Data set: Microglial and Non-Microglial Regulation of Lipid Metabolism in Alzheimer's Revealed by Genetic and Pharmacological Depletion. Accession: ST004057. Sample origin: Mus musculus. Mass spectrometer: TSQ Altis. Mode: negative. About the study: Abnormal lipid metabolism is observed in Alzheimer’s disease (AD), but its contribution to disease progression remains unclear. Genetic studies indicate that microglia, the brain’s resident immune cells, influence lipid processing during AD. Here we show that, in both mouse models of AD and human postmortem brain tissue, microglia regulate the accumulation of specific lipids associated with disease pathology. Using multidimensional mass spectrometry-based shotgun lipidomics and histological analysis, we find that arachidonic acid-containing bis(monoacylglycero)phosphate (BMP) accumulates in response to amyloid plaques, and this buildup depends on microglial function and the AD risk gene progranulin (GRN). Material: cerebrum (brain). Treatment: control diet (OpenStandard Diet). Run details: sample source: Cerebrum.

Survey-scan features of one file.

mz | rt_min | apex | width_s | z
623.0 | 0.58 | 6.9e3 | 7 | -
619.4 | 0.58 | 6.7e3 | 5 | -
701.7 | 0.58 | 6.6e3 | 5 | -
923.2 | 0.58 | 5.6e3 | 10 | -
657.4 | 0.58 | 5.0e3 | 4 | -
859.9 | 0.58 | 3.6e3 | 5 | -
965.2 | 0.58 | 3.2e3 | 6 | -
820.7 | 0.59 | 9.0e3 | 5 | -
730.6 | 0.59 | 8.8e3 | 8 | -
713.5 | 0.59 | 8.5e3 | 4 | -
851.4 | 0.59 | 8.4e3 | 7 | -
915.9 | 0.59 | 6.9e3 | 9 | -
871.7 | 0.59 | 6.9e3 | 9 | -
630.6 | 0.59 | 6.7e3 | 4 | -
606.1 | 0.59 | 6.0e3 | 5 | -
941.2 | 0.59 | 5.4e3 | 8 | -
614.6 | 0.59 | 5.3e3 | 7 | -
935.5 | 0.59 | 4.9e3 | 6 | -
778.6 | 0.60 | 3.1e4 | 6 | -
750.6 | 0.60 | 2.9e4 | 7 | -
775.7 | 0.60 | 2.7e4 | 7 | -
772.6 | 0.60 | 1.6e4 | 9 | -
764.7 | 0.60 | 1.5e4 | 7 | -
914.4 | 0.60 | 9.7e3 | 6 | 1
797.8 | 0.60 | 9.1e3 | 9 | -
638.4 | 0.60 | 8.8e3 | 4 | -
997.2 | 0.60 | 8.2e3 | 5 | -
850.5 | 0.60 | 7.8e3 | 8 | -
694.4 | 0.60 | 7.7e3 | 9 | -
613.4 | 0.60 | 7.5e3 | 6 | -
873.7 | 0.60 | 7.0e3 | 10 | -
724.8 | 0.60 | 6.8e3 | 18 | -
898.1 | 0.60 | 5.6e3 | 10 | -
735.9 | 0.60 | 5.5e3 | 9 | -
943.4 | 0.60 | 5.4e3 | 4 | -
707.3 | 0.60 | 5.2e3 | 10 | -
623.7 | 0.60 | 4.7e3 | 8 | -
903.9 | 0.60 | 4.1e3 | 9 | -
909.2 | 0.60 | 3.3e3 | 3 | -
862.7 | 0.62 | 2.0e4 | 7 | 1
